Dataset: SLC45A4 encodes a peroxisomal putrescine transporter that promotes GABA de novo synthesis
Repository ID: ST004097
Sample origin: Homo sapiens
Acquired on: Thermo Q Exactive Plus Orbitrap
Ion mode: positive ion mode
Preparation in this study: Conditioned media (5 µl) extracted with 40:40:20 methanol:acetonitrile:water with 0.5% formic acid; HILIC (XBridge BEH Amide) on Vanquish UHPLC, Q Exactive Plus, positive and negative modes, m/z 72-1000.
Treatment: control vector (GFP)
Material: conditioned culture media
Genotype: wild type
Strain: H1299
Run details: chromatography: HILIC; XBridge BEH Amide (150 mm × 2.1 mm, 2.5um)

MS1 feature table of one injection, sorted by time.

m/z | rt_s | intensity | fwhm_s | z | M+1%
327.142 | 118 | 6.9e4 | 3 | - | -
241.116 | 118 | 6.0e4 | 8 | - | -
302.197 | 118 | 5.3e4 | 23 | - | -
237.159 | 118 | 5.1e4 | 9 | - | -
237.169 | 118 | 5.0e4 | 11 | - | -
247.154 | 118 | 4.9e4 | 14 | - | -
219.134 | 118 | 4.1e5 | 5 | - | -
204.052 | 118 | 3.0e5 | 6 | - | -
148.097 | 118 | 1.9e5 | 6 | - | -
214.253 | 118 | 1.5e5 | 5 | - | -
230.140 | 118 | 1.4e5 | 6 | - | -
209.013 | 118 | 7.9e4 | 5 | - | -
179.128 | 118 | 6.7e4 | 8 | - | -
282.191 | 118 | 6.6e4 | 26 | - | -
195.149 | 118 | 6.5e4 | 25 | - | -
293.196 | 118 | 5.5e4 | 18 | - | -
101.108 | 118 | 5.4e4 | 29 | - | -
267.196 | 118 | 4.8e4 | 18 | - | -
324.275 | 118 | 4.8e4 | 20 | - | -
193.002 | 118 | 3.9e5 | 4 | - | -
207.018 | 118 | 2.0e5 | 5 | - | -
192.123 | 118 | 1.1e5 | 5 | - | -
325.197 | 118 | 1.1e5 | 17 | - | -
300.290 | 118 | 6.9e4 | 3 | - | -
209.129 | 118 | 6.3e4 | 14 | - | -
168.139 | 118 | 5.8e4 | 16 | - | -
181.134 | 118 | 5.5e4 | 15 | - | -
236.165 | 118 | 4.8e4 | 5 | - | -
272.259 | 119 | 2.2e5 | 4 | - | -
290.269 | 119 | 1.6e5 | 4 | - | -
226.034 | 119 | 1.6e5 | 6 | - | -
178.986 | 119 | 1.4e5 | 5 | - | -
653.424 | 119 | 1.2e5 | 4 | 2 | 76
170.118 | 119 | 1.2e5 | 11 | - | -
760.586 | 119 | 1.2e5 | 4 | - | -
294.207 | 119 | 1.1e5 | 15 | - | -
369.224 | 119 | 9.4e4 | 10 | - | -
200.238 | 119 | 8.2e4 | 4 | - | -
270.279 | 119 | 7.8e4 | 18 | - | -
302.090 | 119 | 7.3e4 | 4 | - | -
175.108 | 119 | 7.1e4 | 4 | - | -
179.118 | 119 | 7.0e4 | 17 | - | -
403.101 | 119 | 6.7e4 | 16 | - | -
198.149 | 119 | 6.3e4 | 6 | - | -
200.968 | 119 | 6.2e4 | 5 | - | -
180.982 | 119 | 5.7e4 | 3 | - | -
184.133 | 119 | 5.3e4 | 22 | - | -
240.196 | 119 | 5.1e4 | 17 | - | -
307.187 | 119 | 3.9e5 | 4 | - | -
138.092 | 119 | 2.6e5 | 5 | - | -
460.312 | 119 | 2.0e5 | 5 | - | -
152.107 | 119 | 1.9e5 | 4 | - | -
219.175 | 119 | 1.8e5 | 4 | - | -
719.467 | 119 | 1.8e5 | 4 | 1 | 33
231.084 | 119 | 1.7e5 | 9 | - | -
675.440 | 119 | 1.7e5 | 4 | - | -
237.196 | 119 | 1.5e5 | 15 | - | -
741.480 | 119 | 1.5e5 | 4 | 2 | 74
763.493 | 119 | 1.4e5 | 4 | 2 | 86
267.180 | 119 | 1.3e5 | 5 | - | -
182.081 | 119 | 1.3e5 | 4 | - | -
786.008 | 119 | 1.2e5 | 4 | - | -
221.079 | 119 | 1.2e5 | 7 | - | -
214.984 | 119 | 1.1e5 | 5 | - | -
124.076 | 119 | 9.6e4 | 13 | - | -
439.266 | 119 | 8.8e4 | 4 | - | -
166.098 | 119 | 8.8e4 | 14 | - | -
110.061 | 119 | 7.6e4 | 25 | - | -
176.071 | 119 | 7.6e4 | 4 | - | -
198.186 | 119 | 7.3e4 | 14 | - | -
413.250 | 119 | 7.1e4 | 9 | - | -
272.295 | 119 | 7.1e4 | 4 | - | -
546.355 | 119 | 6.8e4 | 3 | - | -
126.092 | 119 | 6.6e4 | 2 | - | -
252.207 | 119 | 6.3e4 | 3 | - | -
253.191 | 119 | 6.1e4 | 12 | - | -
245.136 | 119 | 5.4e4 | 1 | - | -
200.201 | 119 | 2.2e5 | 4 | - | -
158.191 | 119 | 1.9e5 | 4 | - | -
160.043 | 119 | 1.9e5 | 4 | - | -
174.149 | 119 | 1.2e5 | 4 | - | -
126.067 | 119 | 1.1e5 | 4 | - | -
321.131 | 119 | 1.1e5 | 4 | - | -
144.175 | 119 | 1.0e5 | 4 | - | -
172.058 | 119 | 9.8e4 | 6 | - | -
355.233 | 119 | 8.9e4 | 4 | - | -
299.149 | 119 | 8.8e4 | 3 | - | -
167.118 | 119 | 8.7e4 | 7 | - | -
340.197 | 119 | 6.7e4 | 7 | - | -
282.207 | 119 | 6.3e4 | 3 | - | -
289.162 | 119 | 5.6e4 | 4 | - | -
205.147 | 120 | 3.5e5 | 4 | - | -
230.248 | 120 | 3.4e5 | 4 | 1 | 16
314.181 | 120 | 2.9e5 | 4 | - | -
399.250 | 120 | 2.6e5 | 17 | 2 | 43
297.218 | 120 | 2.2e5 | 4 | - | -
335.106 | 120 | 2.1e5 | 4 | - | -
301.285 | 120 | 2.0e5 | 4 | - | -
402.234 | 120 | 1.7e5 | 4 | - | -
697.454 | 120 | 1.7e5 | 3 | 2 | 71
416.286 | 120 | 1.6e5 | 4 | - | -
703.575 | 120 | 1.6e5 | 4 | 1 | 42
544.340 | 120 | 1.5e5 | 4 | - | -
226.129 | 120 | 1.5e5 | 5 | - | -
155.118 | 120 | 1.5e5 | 5 | - | -
296.171 | 120 | 1.3e5 | 5 | - | -
201.196 | 120 | 1.3e5 | 4 | - | -
328.212 | 120 | 1.3e5 | 4 | - | -
182.118 | 120 | 1.3e5 | 10 | - | -
481.317 | 120 | 1.2e5 | 4 | - | -
207.144 | 120 | 1.2e5 | 4 | - | -
201.976 | 120 | 1.2e5 | 21 | - | -
308.185 | 120 | 1.1e5 | 4 | - | -
168.102 | 120 | 1.1e5 | 10 | - | -
680.444 | 120 | 1.0e5 | 4 | - | -
368.255 | 120 | 1.0e5 | 4 | - | -
191.092 | 120 | 1.0e5 | 4 | - | -
235.118 | 120 | 1.0e5 | 5 | - | -
291.117 | 120 | 9.6e4 | 3 | - | -
329.317 | 120 | 9.6e4 | 3 | - | -
807.519 | 120 | 9.4e4 | 4 | 2 | 75
326.196 | 120 | 9.2e4 | 4 | - | -
84.056 | 120 | 9.1e4 | 5 | - | -
490.286 | 120 | 9.0e4 | 3 | - | -
253.128 | 120 | 8.6e4 | 5 | - | -
372.260 | 120 | 8.4e4 | 4 | - | -
631.414 | 120 | 8.1e4 | 4 | 2 | 91
258.280 | 120 | 7.8e4 | 4 | - | -
379.751 | 120 | 7.0e4 | 3 | - | -
209.139 | 120 | 6.1e4 | 10 | - | -
445.289 | 120 | 5.8e4 | 3 | - | -
733.483 | 120 | 5.6e4 | 2 | - | -
139.087 | 120 | 5.5e4 | 7 | - | -
226.165 | 120 | 5.2e4 | 15 | - | -
177.112 | 120 | 4.9e4 | 9 | - | -
230.079 | 120 | 4.0e5 | 5 | - | -
283.175 | 120 | 3.8e5 | 4 | - | -
604.355 | 120 | 3.6e5 | 4 | 1 | 31
522.356 | 120 | 3.6e5 | 4 | 1 | 31
516.302 | 120 | 3.5e5 | 4 | 1 | 26
648.381 | 120 | 3.3e5 | 4 | 1 | 31
652.412 | 120 | 3.2e5 | 4 | - | -
156.139 | 120 | 2.9e5 | 4 | - | -
472.276 | 120 | 2.9e5 | 4 | - | -
351.213 | 120 | 2.7e5 | 4 | - | -
261.131 | 120 | 2.6e5 | 5 | - | -
421.260 | 120 | 2.5e5 | 4 | 2 | 37
270.155 | 120 | 2.5e5 | 5 | - | -
692.407 | 120 | 2.5e5 | 4 | 1 | 32
358.208 | 120 | 2.4e5 | 4 | - | -
428.250 | 120 | 2.1e5 | 4 | - | -
377.234 | 120 | 2.1e5 | 4 | 2 | 33
209.103 | 120 | 1.9e5 | 5 | - | -
696.439 | 120 | 1.8e5 | 3 | - | -
504.338 | 120 | 1.8e5 | 4 | - | -
395.239 | 120 | 1.8e5 | 4 | - | -
548.365 | 120 | 1.7e5 | 4 | - | -
349.122 | 120 | 1.6e5 | 3 | - | -
592.391 | 120 | 1.6e5 | 4 | - | -
357.236 | 120 | 1.6e5 | 4 | - | -
401.263 | 120 | 1.5e5 | 4 | - | -
736.433 | 120 | 1.4e5 | 5 | 1 | 40
636.417 | 120 | 1.4e5 | 4 | - | -
415.278 | 120 | 1.3e5 | 4 | - | -
437.291 | 120 | 1.3e5 | 4 | - | -
275.110 | 120 | 1.3e5 | 5 | - | -
393.265 | 120 | 1.3e5 | 3 | - | -
305.158 | 120 | 1.3e5 | 4 | - | -
785.505 | 120 | 1.2e5 | 3 | - | -
719.968 | 120 | 1.2e5 | 4 | 2 | 48
157.170 | 120 | 1.2e5 | 5 | - | -
459.304 | 120 | 1.1e5 | 5 | - | -
446.260 | 120 | 1.1e5 | 4 | - | -
675.942 | 120 | 1.1e5 | 4 | - | -
223.154 | 120 | 1.1e5 | 7 | - | -
423.275 | 120 | 1.1e5 | 4 | - | -
780.459 | 120 | 1.0e5 | 3 | - | -
327.202 | 120 | 1.0e5 | 4 | - | -
494.325 | 120 | 9.8e4 | 4 | - | -
112.113 | 120 | 9.7e4 | 8 | - | -
227.176 | 120 | 8.9e4 | 4 | - | -
298.186 | 120 | 8.6e4 | 17 | - | -
146.060 | 120 | 8.1e4 | 3 | - | -
724.470 | 120 | 8.0e4 | 4 | - | -
185.129 | 120 | 7.4e4 | 7 | - | -
153.103 | 120 | 7.4e4 | 16 | - | -
141.102 | 120 | 6.6e4 | 8 | - | -
316.176 | 120 | 6.5e4 | 3 | - | -
355.221 | 120 | 6.5e4 | 3 | - | -
332.183 | 120 | 6.3e4 | 3 | - | -
211.181 | 120 | 6.2e4 | 3 | - | -
156.102 | 120 | 6.1e4 | 6 | - | -
231.207 | 120 | 6.0e4 | 2 | - | -
319.137 | 120 | 5.8e4 | 6 | - | -
415.202 | 120 | 5.6e4 | 1 | - | -
371.252 | 120 | 5.4e4 | 2 | - | -
155.154 | 120 | 5.2e4 | 7 | - | -
384.223 | 120 | 1.1e5 | 5 | - | -
240.181 | 120 | 1.1e5 | 8 | - | -
150.055 | 120 | 9.5e4 | 4 | - | -
465.286 | 120 | 9.3e4 | 4 | - | -
740.465 | 120 | 8.1e4 | 5 | - | -
347.083 | 120 | 7.0e4 | 2 | - | -
357.088 | 120 | 6.9e4 | 3 | - | -
487.299 | 120 | 5.8e4 | 5 | - | -
138.066 | 120 | 5.3e4 | 142 | - | -
227.188 | 120 | 5.2e4 | 2 | - | -
172.170 | 120 | 5.2e4 | 2 | - | -
156.113 | 120 | 4.8e4 | 1 | - | -
225.030 | 121 | 1.4e5 | 5 | - | -
184.003 | 121 | 1.2e5 | 7 | - | -
163.100 | 121 | 7.7e4 | 6 | - | -
153.139 | 121 | 7.2e4 | 19 | - | -
353.091 | 121 | 5.5e4 | 2 | - | -
243.003 | 121 | 7.4e4 | 19 | - | -
152.203 | 122 | 2.0e5 | 18 | - | -
167.155 | 122 | 9.2e4 | 12 | - | -
150.179 | 122 | 5.7e4 | 7 | - | -
177.038 | 122 | 5.4e4 | 7 | - | -
226.180 | 122 | 2.2e5 | 9 | - | -
244.191 | 122 | 1.5e5 | 7 | - | -
101.108 | 122 | 6.0e4 | 7 | - | -
129.139 | 122 | 5.4e4 | 7 | - | -
266.174 | 122 | 4.8e4 | 4 | - | -
182.191 | 122 | 9.2e4 | 6 | - | -
325.103 | 122 | 7.5e4 | 5 | - | -
218.108 | 123 | 5.1e4 | 4 | - | -
400.255 | 123 | 4.9e4 | 11 | - | -
593.938 | 123 | 1.6e5 | 1 | - | -
399.178 | 124 | 4.7e4 | 6 | - | -
146.081 | 124 | 5.3e4 | 10 | - | -
184.057 | 124 | 6.2e4 | 60 | - | -
140.068 | 125 | 5.2e4 | 61 | - | -
253.045 | 126 | 6.3e4 | 65 | - | -
185.022 | 126 | 8.0e4 | 69 | - | -
201.997 | 127 | 6.8e4 | 43 | - | -
183.062 | 127 | 6.6e4 | 71 | - | -
600.923 | 127 | 6.2e4 | 4 | - | -
619.883 | 128 | 3.9e5 | 3 | - | -
214.988 | 128 | 3.5e5 | 6 | - | -
557.916 | 128 | 1.7e5 | 3 | - | -
593.938 | 128 | 1.4e5 | 2 | - | -
668.823 | 128 | 1.1e5 | 3 | - | -
599.915 | 128 | 7.3e4 | 7 | - | -
685.849 | 128 | 5.7e4 | 4 | - | -
616.918 | 128 | 5.0e4 | 1 | - | -
280.954 | 128 | 6.4e4 | 55 | - | -
223.059 | 128 | 4.9e4 | 65 | - | -
256.014 | 128 | 1.5e5 | 8 | - | -
166.052 | 128 | 1.2e5 | 69 | - | -
595.914 | 128 | 1.1e5 | 6 | - | -
74.061 | 128 | 4.8e4 | 82 | - | -
225.072 | 129 | 9.6e4 | 69 | - | -
200.034 | 131 | 1.3e5 | 62 | - | -
115.123 | 132 | 1.2e5 | 10 | - | -
478.861 | 132 | 1.2e5 | 2 | - | -
595.914 | 132 | 1.1e5 | 3 | - | -
586.964 | 132 | 8.9e4 | 2 | - | -
617.887 | 132 | 7.8e4 | 2 | - | -
685.849 | 132 | 6.2e4 | 1 | - | -
533.888 | 132 | 5.5e4 | 2 | - | -
553.914 | 133 | 3.7e5 | 3 | - | -
619.883 | 133 | 3.6e5 | 2 | - | -
612.941 | 133 | 1.8e5 | 2 | 1 | 35
557.916 | 133 | 1.6e5 | 2 | - | -
573.912 | 133 | 1.2e5 | 2 | - | -
567.942 | 133 | 1.1e5 | 3 | - | -
593.938 | 133 | 1.0e5 | 3 | - | -
474.292 | 133 | 9.6e4 | 15 | - | -
657.945 | 133 | 7.9e4 | 2 | - | -
281.096 | 133 | 7.8e4 | 7 | - | -
668.823 | 133 | 7.6e4 | 3 | - | -
574.914 | 133 | 7.1e4 | 2 | - | -
610.932 | 133 | 6.5e4 | 2 | - | -
651.400 | 133 | 6.5e4 | 15 | - | -
556.886 | 133 | 6.4e4 | 3 | - | -
600.923 | 133 | 5.2e4 | 2 | - | -
606.370 | 133 | 2.9e5 | 10 | - | -
629.386 | 133 | 6.9e4 | 10 | - | -
250.058 | 133 | 5.3e4 | 19 | - | -
584.357 | 133 | 2.8e5 | 13 | - | -
496.806 | 134 | 6.8e4 | 11 | - | -
540.331 | 134 | 2.1e5 | 9 | 2 | 59
518.318 | 134 | 1.8e5 | 9 | 2 | 57
584.859 | 134 | 1.7e5 | 12 | - | -
562.846 | 134 | 1.5e5 | 8 | 2 | 42
628.383 | 136 | 2.5e5 | 13 | - | -
496.305 | 136 | 1.2e5 | 10 | - | -
694.924 | 136 | 9.4e4 | 16 | - | -
607.373 | 136 | 8.2e4 | 12 | - | -
219.110 | 136 | 7.9e4 | 31 | - | -
147.169 | 136 | 6.3e4 | 38 | - | -
673.412 | 136 | 5.9e4 | 12 | - | -
562.344 | 137 | 2.6e5 | 10 | - | -
694.422 | 137 | 1.5e5 | 16 | 1 | 31
716.436 | 137 | 1.2e5 | 11 | 2 | 68
619.883 | 137 | 3.6e5 | 2 | 1 | 21
650.396 | 137 | 2.3e5 | 13 | 2 | 61
612.941 | 137 | 1.8e5 | 2 | 1 | 35
628.885 | 137 | 1.6e5 | 13 | - | -
606.872 | 137 | 1.6e5 | 13 | - | -
550.915 | 137 | 1.5e5 | 2 | - | -
540.891 | 137 | 1.5e5 | 2 | - | -
593.938 | 137 | 1.1e5 | 2 | - | -
573.912 | 137 | 1.1e5 | 2 | - | -
567.942 | 137 | 1.0e5 | 2 | - | -
668.823 | 137 | 1.0e5 | 2 | - | -
478.861 | 137 | 1.0e5 | 2 | - | -
495.869 | 137 | 9.2e4 | 2 | - | -
577.872 | 137 | 8.4e4 | 2 | - | -
585.360 | 137 | 8.4e4 | 4 | - | -
586.964 | 137 | 8.2e4 | 2 | - | -
617.887 | 137 | 7.9e4 | 2 | - | -
452.278 | 137 | 6.9e4 | 10 | - | -
657.945 | 137 | 6.6e4 | 2 | - | -
738.449 | 137 | 5.9e4 | 19 | - | -
596.915 | 137 | 5.5e4 | 2 | - | -
600.923 | 137 | 5.5e4 | 1 | - | -
73.029 | 137 | 4.8e4 | 11 | - | -
672.409 | 138 | 2.0e5 | 16 | 2 | 65
139.018 | 138 | 5.2e4 | 19 | - | -
146.019 | 138 | 5.6e4 | 64 | - | -
167.093 | 139 | 1.6e5 | 9 | - | -
248.170 | 139 | 6.7e4 | 80 | - | -
134.060 | 140 | 6.7e4 | 9 | - | -
152.071 | 140 | 3.6e5 | 10 | - | -
133.983 | 141 | 1.0e5 | 36 | - | -
150.179 | 141 | 6.1e4 | 25 | - | -
588.959 | 142 | 3.7e5 | 2 | 1 | 21
619.883 | 142 | 3.1e5 | 2 | - | -
612.941 | 142 | 1.4e5 | 2 | - | -
550.916 | 142 | 1.3e5 | 2 | - | -
478.861 | 142 | 1.1e5 | 2 | - | -
586.964 | 142 | 9.1e4 | 2 | - | -
593.938 | 142 | 8.3e4 | 2 | - | -
512.896 | 142 | 7.7e4 | 2 | - | -
556.886 | 142 | 5.8e4 | 2 | - | -
540.891 | 142 | 1.1e5 | 2 | - | -
574.915 | 142 | 6.5e4 | 2 | - | -
385.279 | 142 | 4.7e4 | 7 | - | -
242.053 | 143 | 5.3e4 | 62 | - | -
222.005 | 145 | 2.3e5 | 62 | - | -
158.013 | 145 | 5.1e4 | 51 | - | -
200.023 | 145 | 3.4e5 | 71 | - | -
176.140 | 145 | 2.0e5 | 36 | - | -
151.197 | 145 | 7.8e4 | 9 | - | -
284.126 | 145 | 6.7e4 | 17 | - | -
182.191 | 145 | 5.3e4 | 8 | - | -
129.139 | 146 | 5.4e4 | 8 | - | -
184.046 | 146 | 6.5e4 | 66 | - | -
550.916 | 147 | 1.5e5 | 2 | - | -
540.891 | 147 | 1.4e5 | 2 | - | -
573.912 | 147 | 1.3e5 | 2 | 1 | 60
567.942 | 147 | 1.2e5 | 1 | - | -
512.896 | 147 | 9.7e4 | 1 | - | -
586.965 | 147 | 8.8e4 | 2 | - | -
556.886 | 147 | 6.4e4 | 2 | - | -
619.883 | 147 | 3.6e5 | 2 | 1 | 21
612.941 | 147 | 1.4e5 | 2 | 1 | 60
593.938 | 147 | 1.3e5 | 1 | - | -
478.860 | 147 | 1.2e5 | 2 | - | -
577.872 | 147 | 9.3e4 | 2 | - | -
668.822 | 147 | 7.8e4 | 2 | - | -
617.888 | 147 | 7.2e4 | 3 | - | -
610.932 | 147 | 7.1e4 | 2 | - | -
399.178 | 147 | 5.2e4 | 22 | - | -
685.849 | 147 | 5.1e4 | 2 | - | -
607.373 | 147 | 4.9e4 | 2 | - | -
167.049 | 147 | 1.4e5 | 72 | - | -
180.979 | 149 | 6.9e4 | 62 | - | -
115.062 | 149 | 4.7e4 | 20 | - | -
168.066 | 151 | 3.0e5 | 9 | - | -
612.941 | 151 | 1.9e5 | 3 | 1 | 33
573.912 | 151 | 1.4e5 | 3 | - | -
150.055 | 151 | 9.6e4 | 8 | - | -
512.896 | 151 | 9.2e4 | 3 | - | -
214.988 | 151 | 3.6e5 | 3 | - | -
550.916 | 151 | 1.8e5 | 3 | - | -
256.014 | 151 | 1.5e5 | 3 | - | -
540.891 | 151 | 1.5e5 | 3 | - | -
593.938 | 151 | 1.4e5 | 2 | - | -
478.861 | 151 | 1.4e5 | 3 | - | -
567.943 | 151 | 1.3e5 | 3 | - | -
577.872 | 151 | 1.1e5 | 3 | - | -
574.914 | 151 | 1.0e5 | 2 | - | -
586.964 | 151 | 1.0e5 | 2 | - | -
495.869 | 151 | 9.3e4 | 2 | - | -
668.823 | 151 | 8.9e4 | 2 | - | -
556.886 | 151 | 7.7e4 | 2 | - | -
617.888 | 151 | 7.2e4 | 2 | - | -
657.945 | 151 | 6.8e4 | 2 | - | -
596.917 | 151 | 5.9e4 | 2 | - | -
291.253 | 151 | 4.8e4 | 11 | - | -
101.108 | 153 | 6.2e4 | 12 | - | -
128.954 | 153 | 5.0e4 | 2 | - | -
619.883 | 155 | 3.9e5 | 3 | 1 | 22
214.988 | 155 | 3.7e5 | 3 | - | -
612.942 | 155 | 1.9e5 | 2 | 1 | 34
550.916 | 155 | 1.8e5 | 3 | - | -
540.891 | 155 | 1.4e5 | 3 | - | -
